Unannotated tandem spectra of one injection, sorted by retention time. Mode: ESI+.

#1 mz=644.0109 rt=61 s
183.983=6
320.989=6
391.968=9
466.190=8
483.057=7
538.000=7
538.387=6
540.014=8
542.031=6
551.955=10
602.023=50
615.874=6
637.970=6
644.011=100

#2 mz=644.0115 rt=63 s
125.993=9
136.987=6
290.869=7
290.972=7
393.972=10
455.974=9
518.002=10
562.010=10
582.020=8
597.963=8
602.025=63
603.031=11
637.978=9
644.013=100

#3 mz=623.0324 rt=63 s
289.945=6
331.954=10
351.962=10
393.970=22
413.977=15
415.974=15
455.988=20
457.985=7
475.995=21
477.991=42
540.007=100
541.007=12
558.017=33
623.031=96

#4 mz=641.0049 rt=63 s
328.006=4
393.962=5
441.955=4
505.946=4
523.208=6
538.004=6
602.023=100
603.021=19
604.028=8
616.744=5
617.972=4
622.042=4
637.990=10
640.998=23

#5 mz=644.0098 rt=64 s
245.936=8
374.928=7
393.977=10
394.963=8
395.966=7
561.991=9
582.023=19
602.020=78
603.016=18
619.991=7
622.034=7
637.966=7
639.978=15
644.011=100

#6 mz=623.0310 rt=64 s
289.943=6
331.954=12
351.960=8
393.970=25
413.976=14
415.973=13
455.987=20
457.983=6
475.993=23
477.990=38
540.006=100
541.008=12
558.017=35
623.032=97

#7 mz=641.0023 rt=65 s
227.962=5
457.980=4
484.952=4
517.996=7
520.010=4
524.945=4
538.022=5
540.005=12
542.016=4
582.017=6
602.022=100
603.031=23
604.020=7
640.997=12

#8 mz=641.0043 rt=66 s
340.230=4
455.926=4
455.981=8
457.988=4
517.996=4
520.015=5
540.011=6
542.001=5
582.023=11
602.023=100
602.969=4
603.032=20
637.975=7
641.008=15

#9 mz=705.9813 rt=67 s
288.022=7
465.875=6
518.003=7
537.994=6
581.967=6
582.023=22
602.024=56
603.004=5
622.036=17
644.014=100
645.021=15
657.975=8
685.975=7
705.987=54

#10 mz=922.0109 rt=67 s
233.068=3
301.143=14
302.859=3
320.904=3
622.034=5
922.004=100

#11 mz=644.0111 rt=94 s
391.979=8
435.994=7
517.979=10
538.004=8
540.019=9
542.018=8
582.017=14
583.013=7
601.951=12
602.021=100
603.025=16
619.964=10
622.023=11
641.490=7

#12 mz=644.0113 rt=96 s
355.219=8
371.967=6
393.977=11
455.987=8
477.987=11
518.004=7
540.002=9
542.004=18
582.011=16
602.025=90
603.013=8
637.971=6
640.998=7
644.008=100

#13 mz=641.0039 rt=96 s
206.959=4
455.989=3
518.008=6
519.988=4
538.012=3
539.997=4
541.013=4
582.004=10
583.026=3
602.022=100
603.037=19
604.030=3
637.966=3
641.009=6

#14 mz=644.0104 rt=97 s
290.994=8
308.991=7
309.953=8
373.967=9
518.000=17
542.009=10
562.007=11
582.011=13
602.023=99
603.025=22
604.027=17
617.973=10
637.968=13
644.013=100

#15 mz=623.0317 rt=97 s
289.944=7
331.955=11
351.961=8
393.971=20
413.978=14
415.973=13
455.988=18
457.984=7
475.995=23
477.991=36
540.007=100
541.006=11
558.018=32
623.031=95

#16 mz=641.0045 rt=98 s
248.938=3
287.964=3
332.938=4
393.975=4
455.973=4
517.999=11
541.987=3
555.947=3
562.004=6
582.001=4
582.040=3
602.023=100
603.026=16
630.991=5

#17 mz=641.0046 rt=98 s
100.000=4
290.982=3
331.961=4
393.830=2
393.959=2
435.099=3
455.982=3
519.014=3
540.000=6
582.010=11
602.023=100
603.021=13
622.020=3
637.978=3

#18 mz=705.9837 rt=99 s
149.011=6
455.988=7
582.010=7
602.021=65
603.033=12
621.954=7
622.027=16
644.012=100
645.017=16
659.967=6
677.994=6
685.966=11
686.978=10
705.978=69

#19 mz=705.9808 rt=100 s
373.964=11
455.978=9
517.903=7
582.023=26
602.025=99
603.021=14
622.033=21
644.016=100
645.014=30
646.024=9
658.996=9
677.995=13
685.986=17
705.990=77

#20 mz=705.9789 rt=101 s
337.194=6
482.917=6
539.998=5
582.007=12
602.023=61
603.017=10
604.022=6
622.036=12
644.014=100
644.975=6
645.041=7
657.987=10
686.009=5
705.973=55

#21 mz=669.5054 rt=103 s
165.024=5
358.842=7
412.290=7
455.992=5
456.820=7
540.008=10
602.029=24
622.026=100
623.045=34
640.999=9
642.520=6
649.544=6

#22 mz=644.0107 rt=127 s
331.962=7
455.978=9
518.003=9
540.010=6
543.020=6
562.006=6
582.008=15
602.023=85
603.022=15
604.020=10
619.965=8
637.968=5
639.971=8
644.010=100

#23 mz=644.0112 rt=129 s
391.970=4
436.990=6
455.987=15
501.982=5
582.011=20
601.958=7
602.024=97
603.031=8
604.011=6
619.971=8
637.972=11
639.960=6
641.023=4
644.011=100

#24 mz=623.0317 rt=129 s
289.944=6
331.954=12
351.961=9
393.970=22
413.976=15
415.973=13
455.987=19
457.982=6
475.994=22
477.989=38
540.006=95
541.009=11
558.017=33
623.032=100

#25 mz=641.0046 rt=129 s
341.245=5
393.969=6
455.985=6
517.998=9
519.992=5
538.020=5
540.008=8
582.004=5
602.018=100
603.023=22
604.036=4
617.958=6
630.997=4
641.008=25

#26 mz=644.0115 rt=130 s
249.003=7
373.967=8
455.958=7
455.990=12
477.967=8
518.003=16
562.003=8
582.009=20
601.962=7
602.019=92
603.032=11
637.997=7
639.957=8
644.006=100

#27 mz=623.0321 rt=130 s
289.944=7
331.956=9
351.961=8
393.973=20
413.976=14
415.972=13
455.989=17
457.985=7
475.993=22
477.990=37
540.007=99
541.010=12
558.019=33
623.033=100

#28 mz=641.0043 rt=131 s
393.976=3
455.982=2
477.985=2
518.017=4
538.020=3
562.014=3
582.021=8
583.021=4
602.024=100
603.029=8
604.039=4
617.982=3
622.037=5
640.998=14

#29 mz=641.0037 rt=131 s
173.084=2
285.099=2
395.966=2
435.249=2
468.881=2
518.000=4
519.988=4
538.008=4
539.999=5
582.015=5
602.022=100
603.027=11
604.032=4
637.977=5

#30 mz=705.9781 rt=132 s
205.027=7
452.908=8
518.007=8
562.022=10
582.026=19
584.013=9
602.021=72
603.031=13
637.987=8
644.010=100
645.021=12
685.964=15
703.960=8
705.987=67

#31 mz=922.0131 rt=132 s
162.013=5
167.050=6
279.006=5
301.131=11
301.212=5
305.100=5
454.976=6
590.938=5
622.038=6
636.768=5
644.005=14
749.033=5
790.018=6
922.017=100

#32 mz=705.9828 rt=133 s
303.981=7
539.984=6
562.002=11
582.018=9
602.031=37
603.029=9
622.004=7
622.041=13
644.009=100
645.005=14
646.013=12
659.988=6
685.973=10
705.985=65

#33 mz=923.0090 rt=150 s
146.077=3
226.031=3
300.947=2
301.073=100
302.080=21
303.069=8
305.141=2
622.988=2
644.002=6
644.048=3
701.686=2
923.011=12

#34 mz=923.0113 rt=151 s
251.086=1
279.113=1
289.114=1
301.073=100
301.142=2
302.076=17
303.075=3
305.160=2
317.133=2
319.077=2
644.012=6
650.956=1
661.985=1
698.027=1

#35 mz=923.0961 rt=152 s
146.075=1
226.025=2
227.040=1
277.180=1
301.074=100
301.226=2
302.076=18
303.072=10
303.154=1
341.939=1
342.091=1
509.176=1
644.013=2

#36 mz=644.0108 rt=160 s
391.976=5
395.972=7
455.994=6
518.005=11
540.028=5
541.001=7
562.006=6
582.017=8
601.909=5
602.023=100
603.014=14
617.971=6
639.978=5
644.014=46

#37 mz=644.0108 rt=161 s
292.939=6
455.991=11
518.019=8
538.005=6
562.002=10
582.014=14
582.046=11
602.027=100
603.030=15
604.029=9
617.971=7
637.978=7
639.998=8
644.016=48

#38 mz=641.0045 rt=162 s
157.004=3
353.017=3
455.990=3
518.009=6
538.011=5
540.004=3
547.834=3
582.016=9
601.901=4
602.023=100
603.035=14
603.166=3
604.027=4
641.005=10

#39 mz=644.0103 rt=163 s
228.972=7
332.942=7
414.965=6
455.983=19
517.996=14
540.004=8
542.006=11
562.019=12
582.025=9
602.019=100
603.037=16
637.964=8
639.970=10
644.005=68

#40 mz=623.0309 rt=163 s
289.944=6
331.956=10
351.960=8
393.971=21
413.978=14
415.974=13
455.988=17
457.985=5
475.995=23
477.990=34
540.007=93
541.011=11
558.018=32
623.034=100

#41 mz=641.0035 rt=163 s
311.947=3
352.034=3
394.123=3
459.963=3
517.998=5
538.010=3
540.012=4
562.009=4
582.005=4
602.020=100
603.024=15
605.018=3
637.977=3
641.000=7

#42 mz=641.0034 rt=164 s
220.031=4
309.962=4
379.081=4
455.935=5
517.980=4
518.006=5
539.991=9
582.014=5
582.096=4
601.945=16
602.020=100
603.015=20
637.962=6
641.001=8

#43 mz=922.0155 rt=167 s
168.086=6
193.000=6
301.147=11
318.898=6
320.178=6
428.499=5
509.364=7
542.836=5
622.044=8
677.967=8
737.949=5
789.987=6
833.065=6
922.008=100

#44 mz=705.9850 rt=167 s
212.983=5
319.204=5
398.480=6
403.039=5
582.012=13
602.019=26
602.951=5
603.009=6
622.021=10
644.016=100
645.009=13
645.982=9
685.983=12
705.995=36

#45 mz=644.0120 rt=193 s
122.990=10
333.956=9
393.958=8
517.996=12
522.005=15
562.009=12
582.017=32
583.022=10
602.027=99
602.977=10
603.038=20
637.982=20
639.983=12
644.019=100

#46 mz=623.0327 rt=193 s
289.945=7
331.955=10
351.963=9
393.972=22
413.979=13
415.975=14
455.990=18
457.985=6
475.995=21
477.991=35
540.008=97
541.011=11
558.018=33
623.033=100

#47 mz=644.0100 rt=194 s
125.992=5
286.939=6
393.971=6
454.995=5
455.994=5
518.003=9
522.000=5
540.006=13
562.007=7
582.027=7
602.022=100
603.031=18
604.033=6
644.011=81

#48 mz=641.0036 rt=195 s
386.995=2
455.990=4
492.947=2
518.005=4
540.000=10
541.030=2
542.004=5
562.022=3
582.017=8
601.870=3
602.027=100
603.028=9
603.042=10
641.004=11

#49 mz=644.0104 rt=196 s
373.973=8
393.986=7
432.968=9
455.981=8
517.992=9
539.976=7
540.016=7
542.008=13
562.025=7
582.012=16
602.020=100
603.030=33
637.985=8
644.011=95

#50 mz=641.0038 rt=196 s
319.991=3
320.987=2
351.959=3
455.977=3
496.841=2
517.999=7
539.997=4
562.002=2
572.976=2
582.017=4
602.023=100
603.021=17
637.983=3
640.997=12

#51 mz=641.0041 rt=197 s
390.895=2
414.404=3
435.965=3
518.010=7
540.008=6
541.997=4
582.010=8
602.018=100
603.022=17
622.025=3
622.060=3
637.955=3
638.007=3
641.004=10

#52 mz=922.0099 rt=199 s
173.058=4
236.903=4
283.969=3
301.139=13
301.212=4
318.873=4
333.034=4
455.067=5
541.921=3
622.028=5
622.060=4
644.009=7
789.981=4
922.012=100

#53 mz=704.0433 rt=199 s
121.017=6
136.994=6
166.008=6
336.085=5
434.060=6
476.896=6
499.165=6
582.044=6
602.028=44
602.194=8
644.011=100
645.006=21
646.022=5
685.971=6

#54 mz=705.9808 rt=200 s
289.999=5
360.240=5
518.620=8
542.044=5
582.023=8
602.008=15
602.037=17
603.022=15
622.005=6
640.976=5
644.012=100
645.023=13
702.390=6
705.987=24

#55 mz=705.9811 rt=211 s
124.001=6
161.038=6
327.000=8
341.011=6
440.291=6
448.936=7
503.088=6
505.427=8
602.024=17
622.025=6
643.904=6
644.013=100
645.014=33
705.979=27

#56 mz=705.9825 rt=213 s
143.998=5
331.953=4
376.951=4
420.931=4
457.982=5
459.093=5
518.016=4
582.014=7
602.027=17
622.030=10
644.010=100
645.020=17
659.999=5
705.991=25

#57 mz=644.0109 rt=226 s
393.968=13
455.998=13
518.003=14
537.993=10
540.004=8
541.995=7
562.013=11
582.022=12
602.024=100
603.022=23
617.969=7
622.015=10
637.975=13
644.002=68

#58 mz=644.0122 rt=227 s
329.947=7
352.891=6
480.801=7
517.998=9
538.012=7
540.009=9
542.001=10
582.019=15
602.022=100
603.018=19
637.980=13
638.966=7
639.967=15
644.008=71

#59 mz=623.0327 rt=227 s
289.944=6
331.954=11
351.960=10
393.970=23
413.978=16
415.972=16
455.987=22
457.984=7
475.994=22
477.990=44
540.007=100
541.010=10
558.019=35
623.032=95

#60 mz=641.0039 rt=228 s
176.978=5
214.994=5
311.000=5
391.963=6
500.014=4
539.996=5
562.030=5
581.992=6
582.028=7
602.021=100
603.030=19
604.023=6
622.023=10
641.005=15

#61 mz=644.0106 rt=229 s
393.972=8
455.994=9
518.010=7
538.000=7
540.012=9
562.015=8
582.016=12
599.959=9
602.023=100
603.045=14
604.014=9
637.973=14
639.971=20
644.016=81

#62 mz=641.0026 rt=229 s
246.919=3
409.064=4
415.974=3
456.005=3
518.033=3
521.999=3
538.016=4
582.017=4
602.022=100
603.018=16
604.024=5
612.624=3
622.016=3
641.008=11

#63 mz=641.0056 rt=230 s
371.005=3
377.272=3
423.192=3
478.006=3
539.987=4
540.023=3
561.995=3
582.011=5
601.916=4
602.025=100
603.021=12
604.034=3
622.045=3
637.963=5

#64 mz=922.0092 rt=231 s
299.166=5
301.141=10
302.142=8
303.164=6
305.163=5
374.008=5
569.064=5
622.043=5
633.418=7
644.005=7
789.982=9
806.852=5
888.820=5
922.014=100

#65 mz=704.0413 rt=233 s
140.072=7
284.944=4
337.197=6
338.208=5
344.803=4
391.075=4
462.773=5
582.020=5
602.002=13
622.023=9
644.013=100
645.009=14
686.003=5

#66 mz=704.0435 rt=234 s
283.117=6
333.234=6
407.849=6
421.150=6
424.840=6
455.971=6
457.011=6
529.837=6
582.016=8
601.394=7
602.033=22
622.058=9
644.010=100
645.021=23

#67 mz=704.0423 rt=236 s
127.093=6
175.022=5
178.915=6
295.010=5
311.165=5
360.240=5
384.852=6
463.958=6
602.022=29
644.014=100
645.014=24
646.036=8
685.918=6
697.982=6

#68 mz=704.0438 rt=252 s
171.117=6
241.165=6
355.203=6
372.879=8
425.008=5
430.919=5
540.022=5
602.019=13
603.056=6
622.023=5
644.009=100
645.010=14
680.979=5

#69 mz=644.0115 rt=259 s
168.001=8
248.981=8
316.943=8
373.966=8
413.984=8
455.987=15
518.011=14
538.002=15
562.008=8
582.014=12
597.999=7
602.026=100
603.027=15
644.013=100

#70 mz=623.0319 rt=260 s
289.944=8
331.953=12
351.960=10
393.970=25
413.976=16
415.972=14
455.987=22
457.984=7
475.992=24
477.989=40
540.006=100
541.010=11
558.016=36
623.032=90

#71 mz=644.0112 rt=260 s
331.940=7
348.020=7
373.960=9
456.000=9
499.979=8
518.011=8
540.017=15
542.005=8
562.017=9
602.023=83
603.033=16
637.978=9
641.022=14
644.012=100

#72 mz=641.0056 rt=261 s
177.117=4
288.936=3
323.169=4
337.100=3
350.951=3
401.287=3
433.241=3
457.981=5
517.996=5
540.005=11
582.009=4
602.026=100
603.020=10
639.073=3

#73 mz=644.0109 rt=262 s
126.003=7
150.976=6
153.093=9
356.957=7
393.974=7
435.990=6
518.021=8
521.998=12
538.016=9
562.003=10
582.021=12
602.024=100
639.985=9
644.014=79

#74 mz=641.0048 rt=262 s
248.987=5
320.979=4
370.949=4
385.122=4
474.009=3
518.008=5
538.008=4
559.905=4
582.013=9
602.023=100
603.035=14
622.032=7
637.971=6
641.001=20

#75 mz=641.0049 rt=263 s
227.930=4
322.109=4
393.985=5
506.083=4
517.986=6
518.016=5
520.000=4
540.023=8
562.003=5
582.002=10
602.023=100
603.037=20
637.979=6
641.002=14

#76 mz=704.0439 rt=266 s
161.017=5
166.020=5
176.034=5
255.993=6
310.992=5
315.018=5
320.258=5
337.210=6
576.989=5
582.044=5
602.027=14
644.014=100
645.011=14
685.980=7

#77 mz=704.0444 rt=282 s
141.054=7
152.884=6
267.029=5
354.985=5
390.029=8
446.967=7
447.070=7
480.974=6
602.012=21
617.984=6
622.048=11
624.069=6
644.008=100
645.003=15

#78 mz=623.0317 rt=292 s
289.942=8
331.953=13
351.960=10
393.970=23
413.977=18
415.972=15
455.987=23
457.983=9
475.993=26
477.989=41
540.006=100
541.009=12
558.017=35
623.031=96

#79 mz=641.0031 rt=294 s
136.922=4
243.981=4
248.001=5
393.956=5
455.986=4
540.008=8
562.002=4
582.010=10
601.968=8
602.020=100
603.043=10
630.970=4
637.967=5
641.011=16

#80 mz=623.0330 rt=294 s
289.944=7
331.955=11
351.959=9
393.970=23
413.975=15
415.970=13
455.988=17
457.986=6
475.993=23
477.989=42
540.006=99
541.008=11
558.018=36
623.033=100

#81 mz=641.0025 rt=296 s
169.101=5
321.007=5
517.994=8
540.019=11
582.013=5
596.099=5
602.027=100
603.025=23
604.033=10
613.144=5
622.023=6
631.011=6
636.016=5
637.986=14

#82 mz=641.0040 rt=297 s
267.951=5
283.903=5
362.867=5
371.967=4
380.880=6
453.182=5
520.014=5
539.998=8
563.036=6
582.020=13
601.919=5
602.023=100
603.018=16
604.052=6

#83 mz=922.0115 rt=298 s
100.954=5
132.986=7
169.136=5
282.198=5
282.958=5
301.145=11
331.210=5
417.492=6
420.871=5
622.033=11
627.055=6
644.001=7
664.787=5
922.012=100

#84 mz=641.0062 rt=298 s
237.086=6
368.859=6
371.209=5
415.950=5
455.970=8
496.907=6
517.021=5
518.011=12
538.011=7
538.938=7
601.917=9
602.023=100
603.020=18
640.998=26

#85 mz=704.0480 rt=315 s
136.912=7
140.141=6
205.046=7
221.044=6
267.235=6
461.079=6
462.037=6
482.913=7
536.995=8
598.012=6
602.018=11
644.007=100
645.004=10
685.949=7

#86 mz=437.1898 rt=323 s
179.077=7
184.034=7
185.007=5
251.017=5
259.060=5
270.984=5
274.929=5
275.072=5
303.121=5
312.046=7
349.226=5
358.949=6
387.227=4
437.196=100

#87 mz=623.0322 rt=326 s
289.943=8
331.954=12
351.961=9
393.971=21
413.977=15
415.972=14
455.987=21
457.986=7
475.995=25
477.989=44
540.006=100
541.010=12
558.017=34
623.032=95

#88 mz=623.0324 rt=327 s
289.944=7
331.952=13
351.961=9
393.970=23
413.977=16
415.973=15
455.987=20
457.983=7
475.994=22
477.989=39
540.006=100
541.008=12
558.016=34
623.032=92

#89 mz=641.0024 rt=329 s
137.133=9
200.920=10
330.826=10
331.121=9
344.158=10
366.229=10
377.032=14
441.339=10
483.311=9
497.003=10
504.085=10
548.489=11
582.012=14
602.022=100

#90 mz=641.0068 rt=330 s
199.080=7
291.922=8
316.847=8
430.937=8
455.978=7
501.294=8
517.982=8
558.098=7
582.039=23
601.956=14
602.019=100
603.029=30
621.132=9
641.003=10

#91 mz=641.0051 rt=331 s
118.071=8
327.991=8
339.254=7
352.871=12
473.291=7
531.098=8
557.947=7
561.023=8
582.006=15
582.061=8
601.935=7
602.026=100
603.025=19
641.001=12

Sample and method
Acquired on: maXis
Study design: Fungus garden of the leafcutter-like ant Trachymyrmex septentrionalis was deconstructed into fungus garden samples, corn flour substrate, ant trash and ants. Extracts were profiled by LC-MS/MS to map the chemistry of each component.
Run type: blank
Method: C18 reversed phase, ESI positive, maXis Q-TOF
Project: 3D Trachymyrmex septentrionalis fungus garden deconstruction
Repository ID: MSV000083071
